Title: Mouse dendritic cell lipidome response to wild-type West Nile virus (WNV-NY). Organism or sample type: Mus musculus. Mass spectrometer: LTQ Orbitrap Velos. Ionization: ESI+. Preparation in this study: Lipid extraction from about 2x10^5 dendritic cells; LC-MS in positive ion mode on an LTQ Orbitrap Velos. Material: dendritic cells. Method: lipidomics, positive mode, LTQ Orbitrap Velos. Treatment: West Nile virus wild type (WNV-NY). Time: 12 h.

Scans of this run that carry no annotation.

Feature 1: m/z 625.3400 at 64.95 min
mz[418.1466]=999,mz[419.1407]=815,mz[417.1559]=481,mz[362.0912]=159,mz[361.0803]=107,mz[363.0908]=97

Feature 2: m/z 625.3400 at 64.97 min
mz[418.2087]=999,mz[419.2007]=782,mz[417.2436]=482,mz[362.1246]=141,mz[361.1299]=103,mz[363.1917]=101

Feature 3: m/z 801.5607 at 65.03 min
mz[219.1215]=999,mz[784.5172]=213,mz[783.8491]=165,mz[184.0207]=115,mz[728.3821]=72,mz[203.0138]=63,mz[782.7253]=42,mz[758.5818]=38,mz[560.2531]=35,mz[660.6830]=22,
mz[504.2558]=21

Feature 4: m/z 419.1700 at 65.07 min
mz[419.1680]=999,mz[147.0222]=243,mz[363.0587]=242,mz[363.1052]=218,mz[165.0330]=214,mz[147.1185]=170,mz[229.0051]=132,mz[148.1217]=120,mz[148.0257]=115,mz[231.0095]=109,
mz[167.0374]=100,mz[230.0082]=95,mz[362.1035]=93,mz[307.0433]=86

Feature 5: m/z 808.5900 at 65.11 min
mz[749.5867]=999,mz[184.0555]=194,mz[625.5980]=173,mz[667.6449]=64,mz[750.6454]=25,mz[653.6826]=23

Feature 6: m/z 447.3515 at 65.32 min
mz[289.1794]=999,mz[141.1120]=676,mz[307.2253]=343,mz[85.1039]=207,mz[149.0833]=54,mz[287.7810]=25

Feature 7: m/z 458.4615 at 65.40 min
mz[441.5039]=999,mz[403.2082]=315,mz[325.3976]=261,mz[271.3172]=209,mz[402.3612]=153,mz[440.5329]=139,mz[429.1547]=113,mz[399.2542]=97,mz[371.3017]=88,mz[333.2554]=88,
mz[377.4504]=76,mz[197.1490]=70,mz[449.9116]=67,mz[400.3245]=65

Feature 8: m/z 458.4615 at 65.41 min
mz[458.4638]=999,mz[441.3870]=612,mz[440.3333]=290,mz[325.2841]=281,mz[402.2851]=225,mz[271.2876]=151,mz[177.1297]=85,mz[401.1642]=81,mz[423.4402]=70,mz[403.2196]=68,
mz[422.4460]=67,mz[332.2977]=52,mz[174.1661]=51,mz[104.9505]=49

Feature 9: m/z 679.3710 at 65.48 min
mz[341.3127]=999,mz[661.5574]=795,mz[538.6588]=388,mz[662.5289]=356,mz[507.5533]=234,mz[339.3298]=202,mz[623.4811]=159,mz[607.7001]=156,mz[255.2299]=149,mz[310.2670]=142,
mz[493.4097]=138,mz[549.8461]=118,mz[309.3037]=116,mz[409.3910]=102

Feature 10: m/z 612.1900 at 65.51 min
mz[357.0715]=999,mz[355.0735]=641,mz[356.0744]=370,mz[221.0865]=211,mz[239.0974]=180,mz[149.0464]=170,mz[299.0649]=157,mz[417.0392]=133,mz[301.0622]=122,mz[285.0128]=120,
mz[287.0099]=85,mz[420.9969]=85,mz[241.0943]=83,mz[223.0830]=82

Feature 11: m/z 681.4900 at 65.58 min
mz[561.5812]=999,mz[583.7464]=636,mz[663.6363]=482,mz[441.3340]=382,mz[625.4271]=270,mz[557.5496]=205,mz[509.4879]=191,mz[537.6206]=186,mz[622.3940]=174,mz[551.7251]=173,
mz[664.8237]=154,mz[645.5997]=137,mz[635.5944]=127,mz[623.8766]=125

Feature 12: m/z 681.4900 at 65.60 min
mz[583.5524]=999,mz[561.6550]=777,mz[663.6612]=747,mz[625.4445]=663,mz[441.3114]=561,mz[537.6613]=383,mz[415.2383]=287,mz[309.2032]=276,mz[475.4529]=272,mz[622.3405]=265,
mz[557.5742]=224,mz[551.6640]=201,mz[341.3424]=197,mz[297.2146]=184

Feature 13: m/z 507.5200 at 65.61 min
mz[453.4838]=999,mz[433.4684]=185,mz[435.4664]=47,mz[415.4372]=43,mz[417.4731]=33,mz[454.4895]=21

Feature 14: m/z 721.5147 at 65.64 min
mz[184.1396]=999,mz[397.3872]=317,mz[663.7274]=293,mz[589.5219]=169,mz[464.5080]=165,mz[703.1799]=129,mz[479.4605]=125,mz[703.8574]=116,mz[597.6317]=109,mz[367.1035]=96,
mz[398.2141]=93,mz[676.5193]=87,mz[696.8539]=84,mz[580.8586]=78

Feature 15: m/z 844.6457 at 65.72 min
mz[182.1924]=999,mz[184.0754]=639,mz[788.3391]=135,mz[495.2501]=79,mz[732.2761]=47,mz[310.2771]=33,mz[395.4282]=28,mz[551.7991]=27,mz[532.8749]=27,mz[180.1759]=26,
mz[800.5517]=26,mz[263.2836]=26,mz[622.6883]=25,mz[504.6672]=25

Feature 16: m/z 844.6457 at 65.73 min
mz[182.1061]=999,mz[788.4304]=280,mz[789.4696]=99,mz[826.9716]=48,mz[682.7133]=48,mz[826.2574]=41,mz[183.9806]=40,mz[787.3392]=37,mz[784.3569]=34,mz[827.7678]=28,
mz[703.5289]=26,mz[809.8066]=26,mz[182.8874]=24,mz[733.3596]=21

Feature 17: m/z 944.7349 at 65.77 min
mz[926.9379]=999,mz[885.2480]=648,mz[613.5585]=589,mz[663.6794]=548,mz[514.5812]=449,mz[582.6318]=444,mz[758.9996]=426,mz[438.4835]=402,mz[908.9934]=343,mz[855.2189]=331,
mz[599.7787]=328,mz[488.4184]=316,mz[645.7083]=309,mz[477.6862]=299

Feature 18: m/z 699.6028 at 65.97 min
mz[429.3017]=999,mz[681.5616]=475,mz[357.2690]=448,mz[375.2924]=152,mz[269.3016]=50,mz[385.4144]=27,mz[447.2929]=25,mz[358.0826]=20

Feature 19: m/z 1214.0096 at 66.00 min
mz[551.7349]=999,mz[853.6406]=439,mz[1192.6183]=382,mz[1178.8956]=267,mz[783.0936]=254,mz[627.5566]=241,mz[832.8743]=218,mz[296.3239]=204,mz[295.2745]=203,mz[860.3055]=185,
mz[900.2234]=184,mz[1074.7499]=172,mz[1046.6416]=146,mz[1172.8379]=140

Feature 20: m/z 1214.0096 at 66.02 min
mz[551.7254]=999,mz[1195.9679]=429,mz[828.2683]=286,mz[1148.8702]=194,mz[825.4880]=175,mz[693.7124]=161,mz[1068.4318]=154,mz[1009.8607]=152,mz[931.8578]=151,mz[1153.9054]=149,
mz[522.7036]=146,mz[686.6182]=126,mz[1025.0300]=126,mz[1158.5490]=124

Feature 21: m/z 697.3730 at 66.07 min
mz[323.2940]=999,mz[680.3789]=781,mz[340.0094]=293,mz[679.6140]=232,mz[305.2741]=229,mz[641.4345]=78,mz[311.3233]=70,mz[678.2596]=34

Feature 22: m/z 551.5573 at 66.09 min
mz[495.2747]=999,mz[295.3008]=274,mz[281.2845]=249,mz[309.3169]=185,mz[267.2741]=155,mz[533.5267]=106,mz[313.3112]=90,mz[299.2863]=83,mz[327.3277]=60,mz[296.2634]=54,
mz[282.2470]=53,mz[285.2794]=48,mz[495.9467]=40,mz[268.2238]=34

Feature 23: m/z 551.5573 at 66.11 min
mz[495.2852]=999,mz[295.3092]=312,mz[281.2868]=283,mz[309.3297]=205,mz[267.2631]=177,mz[533.5646]=114,mz[313.3031]=112,mz[299.2670]=90,mz[327.3257]=71,mz[296.2673]=62,
mz[282.2467]=58,mz[285.2939]=57,mz[495.9800]=47,mz[268.2436]=39

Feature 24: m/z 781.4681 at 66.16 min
mz[407.4034]=999,mz[640.6356]=836,mz[389.4221]=409,mz[764.4708]=295,mz[639.6203]=175,mz[763.6068]=151,mz[340.0012]=147,mz[722.6106]=130,mz[721.5446]=130,mz[393.4344]=88,
mz[392.3129]=73,mz[762.5601]=61,mz[390.3592]=55,mz[394.3814]=53

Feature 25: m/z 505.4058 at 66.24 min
mz[487.5446]=999,mz[488.4530]=589,mz[469.5638]=107,mz[470.5522]=84,mz[477.5443]=77,mz[379.4317]=57,mz[447.3177]=56,mz[343.2574]=47,mz[433.4923]=40,mz[435.4186]=40,
mz[440.9002]=38,mz[415.7105]=37,mz[179.1533]=35,mz[221.2362]=34

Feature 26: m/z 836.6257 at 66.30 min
mz[183.9841]=999,mz[776.5853]=565,mz[777.5803]=390,mz[651.7096]=130,mz[437.5017]=81,mz[423.4432]=73,mz[773.4333]=70,mz[653.6547]=65,mz[493.5000]=64,mz[652.6649]=57,
mz[819.7101]=55,mz[451.4803]=54,mz[465.5016]=53,mz[818.7571]=52

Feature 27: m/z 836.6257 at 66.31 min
mz[184.0168]=999,mz[776.6206]=552,mz[777.6920]=367,mz[819.7965]=91,mz[651.7180]=84,mz[423.4798]=75,mz[652.6613]=74,mz[437.5103]=72,mz[653.6711]=69,mz[493.5616]=67,
mz[465.4797]=64,mz[451.4720]=64,mz[818.8765]=64,mz[367.3376]=60

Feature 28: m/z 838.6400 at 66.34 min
mz[184.0131]=999,mz[791.5669]=198,mz[761.6548]=113,mz[653.6176]=91,mz[821.7749]=79,mz[778.6846]=64,mz[779.6412]=54,mz[820.9513]=49,mz[803.7565]=46,mz[185.1253]=36,
mz[644.3596]=26

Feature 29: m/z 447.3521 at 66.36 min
mz[289.1085]=999,mz[141.1079]=676,mz[307.2682]=319,mz[85.1153]=252,mz[149.0435]=64

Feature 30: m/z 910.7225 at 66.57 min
mz[892.7771]=999,mz[851.5980]=848,mz[850.6917]=615,mz[301.2725]=381,mz[525.5574]=361,mz[648.7356]=334,mz[521.4745]=320,mz[852.7990]=286,mz[854.7151]=275,mz[507.3243]=253,
mz[535.5702]=242,mz[637.8608]=236,mz[747.9821]=223,mz[902.2104]=221

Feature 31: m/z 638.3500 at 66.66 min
mz[582.2518]=999,mz[311.2975]=382,mz[283.2659]=371,mz[526.1887]=149,mz[581.2483]=135,mz[451.4554]=57,mz[525.1838]=40,mz[115.0402]=34,mz[393.0893]=28,mz[452.4606]=26

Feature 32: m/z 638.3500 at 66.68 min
mz[582.2264]=999,mz[580.5845]=353,mz[621.4401]=261,mz[311.2296]=240,mz[581.2128]=181,mz[283.2127]=177,mz[451.4879]=90,mz[579.8182]=82,mz[620.7617]=61,mz[583.0856]=46,
mz[565.6920]=43,mz[452.4499]=37,mz[619.6848]=26,mz[603.6064]=21

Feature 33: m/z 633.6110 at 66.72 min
mz[264.2714]=999,mz[265.2745]=579,mz[284.2698]=211,mz[283.2648]=210,mz[95.0866]=197,mz[282.2823]=196,mz[109.1025]=150,mz[252.2699]=123,mz[123.1176]=87,mz[97.1019]=84,
mz[253.2747]=60,mz[617.9269]=55,mz[147.0538]=54,mz[226.8555]=53

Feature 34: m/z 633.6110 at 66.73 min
mz[615.6379]=999,mz[575.5308]=517,mz[614.8867]=458,mz[264.2423]=413,mz[616.6053]=198,mz[265.2539]=146,mz[284.3097]=138,mz[283.2998]=127,mz[561.5952]=116,mz[597.6689]=103,
mz[543.6816]=70,mz[349.3009]=67,mz[369.3560]=64,mz[587.5881]=63

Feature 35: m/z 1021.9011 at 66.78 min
mz[1004.2860]=999,mz[965.5417]=595,mz[664.8688]=495,mz[720.7596]=491,mz[974.8243]=460,mz[961.7074]=376,mz[775.8169]=373,mz[1004.8885]=367,mz[653.6332]=365,mz[622.6870]=365,
mz[868.8838]=288,mz[969.7185]=284,mz[936.9209]=280,mz[650.5658]=272

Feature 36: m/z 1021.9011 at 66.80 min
mz[1004.0836]=999,mz[661.2689]=611,mz[966.6638]=407,mz[969.9684]=261,mz[663.6823]=245,mz[962.5171]=244,mz[720.1594]=225,mz[804.7988]=218,mz[985.7869]=204,mz[793.6461]=200,
mz[537.3828]=195,mz[1004.9110]=188,mz[934.9279]=170,mz[915.8503]=166

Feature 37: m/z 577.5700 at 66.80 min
mz[577.5652]=999,mz[560.5374]=395,mz[295.2857]=262,mz[294.2822]=193,mz[283.2855]=153,mz[282.2821]=115,mz[311.3091]=109,mz[296.2885]=106,mz[312.3119]=97,mz[559.5343]=74,
mz[284.2885]=65,mz[310.3138]=50,mz[327.3400]=50,mz[313.3155]=47

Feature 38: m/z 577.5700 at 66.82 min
mz[560.5865]=999,mz[505.5066]=252,mz[295.2792]=247,mz[559.6282]=246,mz[294.2984]=203,mz[293.3234]=192,mz[283.2852]=166,mz[296.2786]=154,mz[309.3378]=153,mz[487.5721]=139,
mz[282.2834]=113,mz[284.2973]=110,mz[311.3510]=107,mz[307.3481]=73

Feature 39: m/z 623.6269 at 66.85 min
mz[417.1574]=999,mz[565.5629]=972,mz[567.3026]=965,mz[566.2811]=295,mz[511.2238]=288,mz[510.2383]=151,mz[361.1339]=131,mz[605.5892]=114,mz[337.1871]=104,mz[336.2253]=89,
mz[272.2648]=70,mz[434.2245]=65,mz[335.1849]=61,mz[435.1371]=58

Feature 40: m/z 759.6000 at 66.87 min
mz[195.0382]=999,mz[184.0753]=640,mz[116.9692]=282,mz[185.0793]=39

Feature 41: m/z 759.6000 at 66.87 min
mz[194.9630]=999,mz[565.6066]=512,mz[184.0242]=246,mz[741.6449]=58,mz[281.0540]=49,mz[282.0997]=38,mz[504.1824]=38,mz[503.2069]=32,mz[429.1021]=27,mz[618.6293]=24,
mz[635.6043]=24

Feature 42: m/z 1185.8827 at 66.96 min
mz[1168.6063]=999,mz[669.5005]=575,mz[565.6677]=411,mz[1154.0588]=406,mz[1167.5736]=361,mz[858.6241]=279,mz[857.4989]=274,mz[1127.8221]=255,mz[1104.0221]=251,mz[893.0903]=245,
mz[884.9152]=244,mz[465.4557]=235,mz[1166.7477]=216,mz[769.4916]=206

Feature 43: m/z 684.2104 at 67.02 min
mz[359.0322]=999,mz[149.0466]=419,mz[225.0454]=406,mz[341.0218]=365,mz[285.0130]=352,mz[355.0739]=316,mz[221.0868]=305,mz[239.0976]=267,mz[299.0652]=231,mz[167.0574]=185,
mz[400.9889]=113,mz[418.9997]=107,mz[281.0544]=102,mz[429.0933]=69

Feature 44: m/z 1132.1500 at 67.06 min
mz[1113.7936]=999,mz[1114.9905]=696,mz[1036.0681]=679,mz[1096.9818]=638,mz[1101.7474]=582,mz[1072.7683]=489,mz[1059.9803]=479,mz[812.6350]=405,mz[1037.8997]=351,mz[829.6460]=342,
mz[724.5864]=303,mz[526.5229]=290,mz[929.3184]=283,mz[713.1689]=269

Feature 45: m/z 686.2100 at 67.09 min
mz[361.0299]=999,mz[359.0320]=899,mz[357.0714]=579,mz[149.0465]=500,mz[355.0736]=480,mz[360.0326]=470,mz[431.0916]=455,mz[225.0454]=445,mz[221.0867]=374,mz[239.0975]=336,
mz[341.0209]=312,mz[343.0199]=311,mz[356.0739]=289,mz[285.0130]=245

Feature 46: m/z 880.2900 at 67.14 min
mz[237.0818]=999,mz[238.0826]=242,mz[239.0788]=234,mz[311.1005]=56,mz[163.0623]=39,mz[223.0658]=27

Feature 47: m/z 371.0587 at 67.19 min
mz[328.9492]=999,mz[194.9933]=231,mz[353.0258]=159,mz[294.9770]=105,mz[310.9592]=81,mz[355.0856]=49,mz[268.8780]=33,mz[259.2766]=31,mz[203.1737]=28,mz[237.0424]=22,
mz[161.0399]=20

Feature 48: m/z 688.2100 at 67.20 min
mz[361.0301]=999,mz[357.0722]=493,mz[363.0273]=437,mz[362.0298]=389,mz[360.0327]=381,mz[431.0921]=356,mz[343.0195]=351,mz[149.0465]=343,mz[359.0389]=286,mz[225.0455]=257,
mz[358.0723]=244,mz[221.0868]=242,mz[223.0822]=236,mz[433.0912]=227

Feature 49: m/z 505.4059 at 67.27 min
mz[487.4992]=999,mz[488.4134]=629,mz[455.5147]=215,mz[469.5685]=128,mz[447.3260]=96,mz[489.2059]=90,mz[263.2525]=85,mz[433.4298]=79,mz[459.5370]=75,mz[445.4703]=71,
mz[478.4505]=66,mz[365.3959]=62,mz[165.1867]=61,mz[450.2025]=54

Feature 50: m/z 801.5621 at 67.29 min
mz[219.1154]=999,mz[784.3322]=297,mz[184.0204]=91,mz[728.4860]=74,mz[203.1106]=53,mz[560.2399]=42,mz[783.1833]=41,mz[660.6953]=30,mz[672.2861]=25

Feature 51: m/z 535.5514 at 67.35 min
mz[481.5094]=999,mz[463.4535]=315,mz[461.5495]=226,mz[507.0245]=133,mz[517.5038]=102,mz[482.5370]=85,mz[445.4711]=82,mz[479.3978]=65,mz[519.2188]=50,mz[518.5537]=49,
mz[478.7449]=40,mz[281.1035]=39,mz[503.1424]=38,mz[307.3459]=26

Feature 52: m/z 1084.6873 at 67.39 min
mz[972.5092]=999,mz[916.4540]=177,mz[1028.5724]=113,mz[971.4925]=87,mz[909.4033]=66,mz[756.8143]=65,mz[705.2233]=62,mz[951.2085]=60,mz[680.4697]=58,mz[301.9173]=56,
mz[280.0847]=55,mz[803.2645]=55,mz[177.9184]=51,mz[752.2887]=50

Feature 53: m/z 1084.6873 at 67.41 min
mz[1067.6594]=999,mz[1028.7262]=974,mz[1011.6100]=579,mz[972.7024]=216,mz[1027.7092]=53,mz[955.7195]=30,mz[1030.5154]=29,mz[1049.4980]=27,mz[1029.7590]=26,mz[1012.6974]=25,
mz[971.6968]=24,mz[1038.5396]=20

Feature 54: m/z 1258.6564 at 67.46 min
mz[958.4264]=999,mz[618.6689]=728,mz[1186.9474]=661,mz[1246.4590]=647,mz[1134.6718]=375,mz[967.6852]=311,mz[693.7572]=264,mz[1002.9370]=259,mz[965.7085]=256,mz[1083.9213]=246,
mz[1240.4193]=237,mz[631.3774]=168

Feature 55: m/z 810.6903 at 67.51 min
mz[184.0752]=999,mz[146.9832]=290,mz[627.5382]=162,mz[605.5562]=115,mz[751.5330]=67,mz[264.2714]=26

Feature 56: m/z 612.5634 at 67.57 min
mz[264.2715]=999,mz[500.2481]=447,mz[556.3116]=146,mz[499.2463]=130,mz[357.0705]=72,mz[355.0732]=39,mz[444.1866]=30,mz[356.0731]=28,mz[149.0454]=22,mz[239.0976]=21

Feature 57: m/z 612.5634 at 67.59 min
mz[556.3131]=999,mz[595.6110]=757,mz[264.2213]=709,mz[577.5363]=463,mz[313.3228]=451,mz[339.2701]=401,mz[594.5510]=190,mz[357.0607]=175,mz[555.3644]=139,mz[355.1006]=128,
mz[451.5209]=82,mz[500.2746]=82,mz[356.1639]=71,mz[423.4497]=63

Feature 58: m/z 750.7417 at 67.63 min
mz[184.0751]=999,mz[185.0789]=323,mz[186.0793]=260,mz[387.2925]=236,mz[361.2772]=112,mz[119.0866]=48,mz[364.2708]=45,mz[273.8735]=42,mz[187.0830]=37,mz[398.3793]=37,
mz[155.9230]=36,mz[371.7826]=36,mz[484.1449]=35,mz[511.6549]=34

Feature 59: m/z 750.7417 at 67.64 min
mz[390.2921]=999,mz[733.7058]=724,mz[627.4338]=682,mz[732.7262]=466,mz[364.2502]=432,mz[387.3420]=336,mz[184.0119]=284,mz[361.3069]=187,mz[609.5748]=151,mz[715.7181]=129,
mz[707.5869]=105,mz[694.4016]=88,mz[638.3831]=86,mz[540.2101]=79

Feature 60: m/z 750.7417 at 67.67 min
mz[390.2819]=999,mz[627.5524]=683,mz[733.8224]=674,mz[364.3270]=658,mz[732.5736]=619,mz[387.3980]=286,mz[184.0626]=240,mz[361.3754]=161,mz[663.3938]=143,mz[678.6359]=128,
mz[451.4380]=117,mz[694.3409]=105,mz[185.1168]=104,mz[715.7860]=96
